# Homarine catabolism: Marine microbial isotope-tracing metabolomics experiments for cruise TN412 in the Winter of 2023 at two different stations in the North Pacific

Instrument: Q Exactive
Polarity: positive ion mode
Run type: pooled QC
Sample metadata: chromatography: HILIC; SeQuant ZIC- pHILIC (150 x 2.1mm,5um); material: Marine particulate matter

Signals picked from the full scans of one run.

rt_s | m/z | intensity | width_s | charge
473 | 179.005 | 4.2e5 | 15 | -
473 | 88.076 | 3.6e5 | 18 | -
475 | 62.061 | 4.9e5 | 27 | -
478 | 128.954 | 8.0e6 | 6 | -
478 | 62.983 | 1.5e6 | 4 | -
478 | 111.092 | 1.3e6 | 5 | -
478 | 367.094 | 1.1e6 | 4 | -
478 | 87.092 | 1.1e6 | 4 | -
478 | 168.946 | 8.4e5 | 4 | -
478 | 97.077 | 7.1e5 | 5 | -
478 | 124.087 | 4.1e5 | 16 | -
478 | 95.061 | 3.4e5 | 34 | -
478 | 64.017 | 2.6e5 | 7 | -
478 | 138.055 | 2.5e5 | 6 | -
478 | 101.071 | 2.3e5 | 13 | -
481 | 92.037 | 8.1e5 | 110 | -
481 | 88.076 | 3.4e5 | 5 | -
483 | 124.100 | 2.2e6 | 14 | -
483 | 119.084 | 5.4e5 | 15 | -
484 | 118.087 | 7.6e7 | 14 | 1
484 | 204.123 | 2.3e5 | 17 | -
485 | 123.097 | 4.3e5 | 14 | -
485 | 96.089 | 2.8e5 | 60 | -
487 | 120.091 | 3.2e5 | 15 | -
487 | 86.061 | 2.6e5 | 102 | -
489 | 86.097 | 2.3e5 | 19 | -
490 | 155.054 | 2.7e5 | 9 | -
493 | 118.066 | 1.1e6 | 25 | -
497 | 62.061 | 4.9e5 | 15 | -
499 | 164.057 | 2.6e5 | 17 | 1
499 | 186.039 | 2.3e5 | 13 | -
504 | 150.058 | 2.2e5 | 17 | -
507 | 128.954 | 2.6e7 | 4 | 1
507 | 62.983 | 5.5e6 | 4 | -
507 | 87.092 | 4.9e6 | 4 | -
507 | 168.946 | 3.6e6 | 4 | -
507 | 234.918 | 3.1e6 | 4 | -
507 | 146.076 | 2.9e6 | 6 | -
507 | 171.113 | 2.4e6 | 237 | -
507 | 111.092 | 1.8e6 | 4 | -
507 | 141.114 | 1.7e6 | 4 | -
507 | 101.071 | 1.6e6 | 5 | -
507 | 274.910 | 1.5e6 | 6 | -
507 | 76.076 | 1.3e6 | 4 | -
507 | 367.094 | 1.1e6 | 4 | -
507 | 97.077 | 1.0e6 | 4 | -
507 | 117.103 | 9.2e5 | 4 | -
507 | 85.077 | 8.8e5 | 5 | -
507 | 64.017 | 8.4e5 | 4 | -
507 | 103.087 | 7.2e5 | 4 | -
507 | 247.167 | 7.2e5 | 13 | -
507 | 75.056 | 7.0e5 | 4 | -
507 | 80.949 | 6.5e5 | 4 | -
507 | 73.077 | 6.2e5 | 4 | -
507 | 309.041 | 6.2e5 | 4 | -
507 | 124.087 | 6.1e5 | 11 | -
507 | 340.882 | 5.7e5 | 3 | -
507 | 98.072 | 5.2e5 | 11 | -
507 | 99.056 | 5.1e5 | 4 | -
507 | 117.066 | 4.8e5 | 5 | -
507 | 132.102 | 4.8e5 | 4 | -
507 | 127.087 | 4.6e5 | 4 | -
507 | 107.967 | 3.9e5 | 4 | -
507 | 168.069 | 3.9e5 | 5 | -
507 | 212.936 | 3.8e5 | 4 | -
507 | 202.180 | 3.8e5 | 5 | -
507 | 88.076 | 3.8e5 | 29 | -
507 | 115.087 | 3.8e5 | 3 | -
507 | 90.092 | 3.7e5 | 5 | -
507 | 113.071 | 3.6e5 | 5 | -
507 | 101.108 | 3.1e5 | 4 | -
507 | 89.072 | 3.0e5 | 4 | -
507 | 160.097 | 2.5e5 | 13 | -
507 | 148.097 | 2.4e5 | 4 | -
507 | 113.108 | 2.3e5 | 5 | -
507 | 128.082 | 2.3e5 | 6 | -
507 | 112.087 | 2.2e5 | 6 | -
514 | 141.031 | 5.0e5 | 11 | 1
518 | 138.055 | 1.9e6 | 18 | 1
518 | 158.154 | 4.3e5 | 34 | -
518 | 172.116 | 2.2e5 | 219 | -
522 | 62.061 | 5.4e5 | 36 | -
524 | 250.051 | 2.2e5 | 36 | 1
527 | 118.065 | 1.2e6 | 75 | -
529 | 182.067 | 2.6e5 | 11 | -
531 | 88.076 | 3.3e5 | 25 | -
533 | 128.954 | 2.7e6 | 6 | -
533 | 234.918 | 3.9e5 | 4 | -
533 | 168.946 | 3.2e5 | 5 | -
533 | 87.092 | 2.8e5 | 4 | -
533 | 124.087 | 2.2e5 | 145 | -
534 | 170.118 | 2.2e5 | 13 | -
538 | 175.108 | 2.5e5 | 19 | -
540 | 162.113 | 2.9e6 | 13 | 1
543 | 152.057 | 8.1e6 | 13 | 1
543 | 174.039 | 2.9e6 | 13 | 1
543 | 153.054 | 4.2e5 | 13 | 1
543 | 190.013 | 3.0e5 | 14 | 1
544 | 62.061 | 4.8e5 | 5 | -
547 | 236.149 | 1.5e6 | 15 | -
547 | 148.097 | 9.9e5 | 13 | 1
550 | 121.032 | 5.4e6 | 11 | 1
551 | 180.102 | 3.4e5 | 14 | 1
552 | 165.058 | 1.4e6 | 12 | 1
552 | 139.050 | 1.4e6 | 11 | 1
552 | 147.048 | 2.9e5 | 10 | -
554 | 166.073 | 5.2e5 | 13 | 1
554 | 194.085 | 2.9e5 | 244 | 1
555 | 160.097 | 1.3e6 | 12 | 1
556 | 277.090 | 9.5e5 | 11 | 1
558 | 88.076 | 3.2e5 | 11 | 1
558 | 143.082 | 2.8e5 | 12 | -
560 | 234.077 | 1.7e6 | 120 | -
565 | 210.145 | 4.2e5 | 13 | -
566 | 86.061 | 3.2e5 | 85 | -
573 | 155.082 | 3.3e6 | 12 | 1
575 | 106.087 | 6.5e6 | 15 | -
578 | 88.076 | 9.1e5 | 19 | 1
578 | 107.090 | 2.9e5 | 13 | 1
581 | 70.066 | 4.4e5 | 7 | -
584 | 116.071 | 3.6e6 | 12 | 1
584 | 139.050 | 2.0e6 | 10 | 1
584 | 122.085 | 2.4e5 | 10 | -
585 | 70.066 | 5.0e5 | 7 | 1
587 | 164.092 | 1.8e6 | 12 | 1
587 | 143.082 | 2.3e5 | 12 | -
591 | 114.092 | 4.8e5 | 204 | -
593 | 62.061 | 4.5e5 | 26 | -
595 | 126.896 | 4.1e5 | 23 | -
596 | 272.970 | 4.3e5 | 30 | -
596 | 124.898 | 3.9e5 | 21 | -
597 | 354.051 | 3.0e5 | 35 | -
599 | 62.061 | 5.0e5 | 5 | -
600 | 190.108 | 5.5e5 | 26 | -
601 | 174.149 | 3.9e5 | 13 | 1
603 | 62.061 | 5.6e5 | 9 | -
605 | 128.954 | 6.3e5 | 13 | -
607 | 234.077 | 1.4e6 | 29 | -
607 | 277.090 | 8.5e5 | 11 | 1
607 | 166.087 | 2.9e5 | 11 | 1
608 | 104.071 | 3.3e6 | 200 | -
608 | 86.061 | 3.5e5 | 30 | -
610 | 132.102 | 2.1e7 | 12 | 1
610 | 74.097 | 1.4e6 | 243 | -
610 | 143.082 | 3.1e5 | 12 | -
611 | 367.094 | 5.4e5 | 25 | -
611 | 98.072 | 2.3e5 | 7 | -
614 | 160.097 | 8.2e5 | 13 | 1
614 | 203.053 | 3.0e5 | 14 | 1
617 | 80.949 | 3.0e5 | 20 | -
618 | 250.988 | 1.2e7 | 99 | 1
618 | 213.099 | 1.5e6 | 122 | -
618 | 268.015 | 8.3e5 | 426 | -
618 | 182.081 | 4.2e5 | 16 | 1
618 | 149.024 | 3.1e5 | 403 | -
619 | 223.977 | 2.7e5 | 433 | -
621 | 212.095 | 2.1e7 | 147 | -
621 | 246.097 | 2.6e6 | 10 | 1
626 | 135.048 | 4.0e7 | 13 | 1
626 | 162.113 | 1.8e6 | 18 | 1
626 | 179.074 | 7.7e5 | 14 | 1
626 | 136.047 | 2.8e5 | 13 | -
630 | 146.118 | 1.9e6 | 11 | 1
633 | 145.061 | 1.4e6 | 9 | -
633 | 134.081 | 5.9e5 | 6 | 1
635 | 92.037 | 5.8e5 | 78 | -
636 | 129.066 | 9.0e5 | 12 | -
636 | 236.149 | 3.5e6 | 12 | 1
658 | 329.134 | 4.8e5 | 11 | 1
665 | 176.128 | 5.8e5 | 10 | -
668 | 247.058 | 4.2e5 | 10 | -
670 | 169.093 | 1.1e6 | 10 | -
671 | 92.037 | 5.2e5 | 20 | -
671 | 168.090 | 2.7e5 | 10 | -
672 | 283.050 | 2.9e5 | 29 | -
673 | 340.047 | 1.1e6 | 29 | -
673 | 444.057 | 9.1e5 | 30 | 1
673 | 177.044 | 7.2e5 | 26 | -
673 | 336.053 | 6.5e5 | 29 | -
673 | 555.056 | 4.5e5 | 22 | -
673 | 550.063 | 3.5e5 | 23 | -
673 | 450.048 | 2.6e5 | 29 | -
673 | 395.048 | 2.3e5 | 23 | -
674 | 338.050 | 1.4e6 | 29 | -
674 | 446.054 | 1.1e6 | 29 | -
674 | 721.056 | 6.0e5 | 26 | -
674 | 551.062 | 5.7e5 | 21 | -
674 | 710.072 | 4.7e5 | 26 | -
674 | 342.044 | 4.7e5 | 26 | -
674 | 285.047 | 4.5e5 | 26 | -
674 | 718.059 | 3.3e5 | 26 | -
674 | 606.062 | 2.5e5 | 20 | -
675 | 495.063 | 2.6e5 | 26 | -
676 | 499.057 | 1.0e6 | 26 | -
676 | 393.051 | 4.0e5 | 26 | -
676 | 660.064 | 3.0e5 | 24 | -
676 | 874.074 | 2.8e5 | 18 | 1
676 | 609.057 | 2.3e5 | 24 | -
677 | 713.067 | 9.4e6 | 29 | 1
677 | 711.070 | 7.8e6 | 29 | 1
677 | 717.061 | 4.4e6 | 29 | -
677 | 252.144 | 4.3e6 | 12 | 1
677 | 709.073 | 3.9e6 | 29 | -
677 | 719.059 | 1.8e6 | 28 | 1
677 | 707.076 | 9.5e5 | 26 | 1
677 | 553.059 | 8.8e5 | 22 | -
677 | 552.061 | 8.4e5 | 25 | -
677 | 179.041 | 7.1e5 | 25 | -
677 | 497.060 | 7.0e5 | 26 | 1
677 | 501.054 | 6.6e5 | 26 | -
677 | 448.051 | 6.3e5 | 30 | 1
677 | 391.054 | 4.6e5 | 26 | -
677 | 605.063 | 3.4e5 | 22 | -
677 | 442.060 | 3.2e5 | 29 | 1
677 | 287.044 | 3.1e5 | 27 | -
677 | 556.055 | 2.8e5 | 17 | 1
677 | 873.076 | 2.7e5 | 21 | -
677 | 181.038 | 2.5e5 | 25 | -
678 | 554.058 | 7.3e5 | 23 | -
678 | 607.061 | 3.4e5 | 25 | -
678 | 503.051 | 3.1e5 | 28 | -
678 | 658.067 | 2.7e5 | 27 | -
685 | 120.066 | 7.2e5 | 6 | 1
685 | 176.092 | 5.5e5 | 8 | 1
685 | 181.109 | 4.1e5 | 8 | -
686 | 74.097 | 1.7e6 | 33 | 1
686 | 92.037 | 5.3e5 | 93 | -
686 | 80.949 | 3.9e5 | 10 | -
687 | 117.055 | 4.3e5 | 10 | -
688 | 179.074 | 4.2e6 | 10 | 1
688 | 190.108 | 3.0e5 | 28 | 1
689 | 90.092 | 8.6e5 | 15 | 1
689 | 272.970 | 3.3e5 | 79 | -
690 | 245.113 | 3.6e6 | 11 | 1
693 | 193.053 | 3.2e6 | 9 | 1
693 | 128.954 | 1.0e6 | 12 | -
693 | 269.105 | 6.9e5 | 10 | 1
694 | 367.094 | 1.2e6 | 81 | -
694 | 309.041 | 4.4e5 | 155 | -
695 | 97.992 | 3.0e5 | 42 | -
697 | 132.077 | 1.6e6 | 10 | 1
699 | 258.110 | 2.5e6 | 12 | 1
699 | 90.056 | 1.3e6 | 9 | 1
699 | 280.092 | 3.2e5 | 10 | 1
699 | 156.077 | 1.3e6 | 15 | 1
699 | 203.053 | 3.1e5 | 16 | -
700 | 110.072 | 4.9e5 | 17 | 1
702 | 86.061 | 2.2e5 | 56 | -
705 | 104.071 | 2.0e6 | 81 | -
705 | 62.061 | 7.1e5 | 215 | -
705 | 126.022 | 5.0e5 | 8 | -
705 | 206.102 | 4.4e5 | 10 | 1
705 | 169.986 | 2.8e5 | 11 | -
706 | 88.076 | 2.6e5 | 91 | 1
707 | 130.047 | 5.5e5 | 12 | -
710 | 303.119 | 2.3e5 | 11 | 1
711 | 174.011 | 3.1e5 | 13 | -
712 | 275.071 | 8.1e5 | 11 | 1
713 | 209.048 | 3.3e6 | 10 | 1
721 | 282.118 | 4.2e5 | 10 | -
722 | 169.058 | 5.1e5 | 11 | 1
723 | 147.077 | 6.5e6 | 10 | 1
723 | 291.069 | 4.1e6 | 11 | 1
723 | 286.113 | 2.2e6 | 11 | 1
723 | 84.045 | 9.3e5 | 12 | 1
723 | 313.051 | 6.9e5 | 12 | 1
723 | 307.043 | 2.3e5 | 9 | 1
724 | 130.050 | 3.9e6 | 12 | 1
724 | 148.074 | 4.8e5 | 11 | 1
724 | 152.093 | 2.3e5 | 11 | -
725 | 333.129 | 2.6e6 | 10 | 1
725 | 239.139 | 3.2e5 | 221 | -
725 | 153.090 | 2.7e5 | 11 | -
726 | 98.072 | 2.2e5 | 24 | -
730 | 83.061 | 6.4e5 | 184 | -
730 | 133.061 | 2.6e5 | 12 | -
732 | 296.046 | 9.7e5 | 216 | -
732 | 360.150 | 4.5e5 | 11 | 1
733 | 365.106 | 2.3e6 | 12 | 1
733 | 104.107 | 2.7e5 | 24 | -
734 | 338.342 | 5.5e5 | 314 | -
735 | 149.024 | 3.6e5 | 319 | 1
737 | 90.056 | 3.9e5 | 10 | 1
744 | 128.954 | 1.2e6 | 49 | 1
744 | 148.061 | 5.8e5 | 10 | 1
750 | 76.040 | 2.6e5 | 6 | -
750 | 98.072 | 2.2e5 | 11 | -
751 | 106.050 | 8.1e5 | 11 | 1
751 | 150.014 | 3.1e5 | 10 | -
752 | 61.040 | 2.5e5 | 9 | -
753 | 76.040 | 3.2e5 | 6 | -
760 | 61.040 | 2.5e5 | 11 | -
761 | 250.051 | 2.5e5 | 18 | -
762 | 98.072 | 2.3e5 | 25 | -
763 | 234.077 | 8.4e5 | 104 | -
763 | 192.024 | 9.9e5 | 13 | -
764 | 148.061 | 1.1e7 | 11 | 1
764 | 130.050 | 2.4e6 | 11 | 1
764 | 84.045 | 1.9e6 | 10 | 1
764 | 154.074 | 1.5e6 | 10 | -
764 | 153.077 | 9.8e5 | 10 | -
764 | 170.043 | 4.9e5 | 9 | 1
764 | 89.055 | 4.1e5 | 10 | -
764 | 136.064 | 3.6e5 | 9 | -
764 | 135.067 | 2.5e5 | 10 | -
764 | 131.047 | 2.4e5 | 10 | 1
764 | 152.068 | 2.3e5 | 10 | -
765 | 149.058 | 1.1e6 | 10 | 1
765 | 102.055 | 5.4e5 | 10 | 1
765 | 151.071 | 2.8e5 | 10 | -
765 | 88.058 | 2.8e5 | 8 | -
765 | 85.042 | 2.5e5 | 10 | -
765 | 152.074 | 2.2e5 | 10 | -
766 | 153.071 | 2.8e5 | 11 | -
767 | 176.103 | 7.3e5 | 9 | 1
768 | 198.085 | 5.1e5 | 10 | 1
768 | 159.077 | 5.0e5 | 10 | -
768 | 214.006 | 2.8e5 | 17 | -
775 | 184.073 | 3.7e5 | 13 | 1
780 | 178.009 | 3.3e5 | 10 | 1
781 | 134.045 | 6.4e5 | 10 | 1
786 | 276.196 | 4.7e5 | 680 | -
788 | 92.037 | 4.4e5 | 107 | -
794 | 62.982 | 2.6e5 | 60 | -
794 | 88.076 | 2.3e5 | 18 | -
795 | 61.040 | 2.4e5 | 28 | -
816 | 61.040 | 2.6e5 | 28 | -
816 | 152.055 | 2.2e5 | 8 | -
832 | 128.954 | 1.4e6 | 127 | -
834 | 61.040 | 2.5e5 | 4 | -
837 | 203.053 | 2.4e5 | 14 | -
838 | 61.040 | 2.7e5 | 13 | -
839 | 98.072 | 2.3e5 | 14 | -
870 | 62.983 | 2.5e5 | 40 | -
871 | 61.040 | 2.8e5 | 23 | -
880 | 139.018 | 2.7e5 | 114 | -
883 | 97.992 | 3.4e5 | 168 | -
891 | 88.076 | 2.4e5 | 121 | -
891 | 98.072 | 2.3e5 | 72 | -
897 | 164.921 | 3.4e5 | 5 | -
898 | 142.939 | 4.3e5 | 5 | -
898 | 262.888 | 2.9e5 | 5 | -
904 | 265.004 | 5.0e5 | 83 | -
904 | 708.997 | 3.2e5 | 12 | -
905 | 133.028 | 1.2e7 | 14 | -
905 | 363.016 | 2.1e6 | 12 | -
905 | 593.004 | 2.0e6 | 12 | 1
905 | 230.995 | 1.9e6 | 14 | -
905 | 822.992 | 8.1e5 | 12 | -
905 | 135.024 | 6.1e5 | 13 | -
905 | 709.995 | 4.0e5 | 12 | -
905 | 765.495 | 3.7e5 | 12 | 1
905 | 650.501 | 2.9e5 | 12 | 1
905 | 575.978 | 2.8e5 | 12 | -
905 | 365.011 | 2.6e5 | 13 | -
906 | 248.022 | 6.0e6 | 13 | 1
907 | 478.010 | 1.8e6 | 13 | 1
907 | 707.998 | 1.5e6 | 12 | -
907 | 824.989 | 2.7e5 | 12 | 1
908 | 823.991 | 2.4e5 | 14 | -
908 | 460.983 | 2.2e5 | 13 | -
910 | 250.988 | 9.6e6 | 421 | -
918 | 92.037 | 3.8e5 | 41 | -
919 | 141.001 | 4.2e5 | 320 | -
920 | 251.991 | 2.2e5 | 99 | -
927 | 268.015 | 7.0e5 | 439 | -
937 | 137.983 | 2.7e5 | 42 | -
942 | 309.041 | 2.7e5 | 58 | -
943 | 118.087 | 8.7e5 | 59 | 1
943 | 142.939 | 7.9e5 | 65 | -
943 | 367.094 | 6.5e5 | 56 | -
943 | 262.888 | 5.4e5 | 51 | -
943 | 87.092 | 2.7e5 | 3 | -
943 | 75.056 | 2.1e5 | 83 | -
951 | 97.992 | 2.2e5 | 29 | -
958 | 62.061 | 3.4e5 | 43 | 1
960 | 296.046 | 1.0e6 | 257 | -
960 | 104.071 | 6.0e5 | 455 | -
972 | 62.061 | 3.3e5 | 75 | -
978 | 164.921 | 4.1e5 | 131 | -
986 | 272.970 | 2.7e5 | 195 | -
1006 | 133.097 | 2.5e5 | 24 | -
1045 | 83.061 | 6.7e5 | 193 | 1
1068 | 88.076 | 2.6e5 | 154 | -
1071 | 62.061 | 2.7e5 | 28 | -
1086 | 88.076 | 2.5e5 | 9 | -
1096 | 62.061 | 2.3e5 | 6 | -
1101 | 128.954 | 8.2e5 | 146 | -
1101 | 88.076 | 2.6e5 | 17 | -
1104 | 62.061 | 2.3e5 | 8 | -
1115 | 62.061 | 2.6e5 | 56 | 1
1148 | 284.870 | 5.4e5 | 18 | -
1149 | 514.859 | 2.2e5 | 10 | -
1150 | 257.933 | 3.2e6 | 12 | -
1150 | 262.888 | 1.2e6 | 15 | -
1150 | 274.960 | 2.8e5 | 12 | -
1161 | 88.076 | 2.7e5 | 168 | -
1163 | 175.119 | 1.2e6 | 21 | -
1168 | 62.061 | 2.3e5 | 21 | -
1174 | 98.072 | 2.9e5 | 473 | -
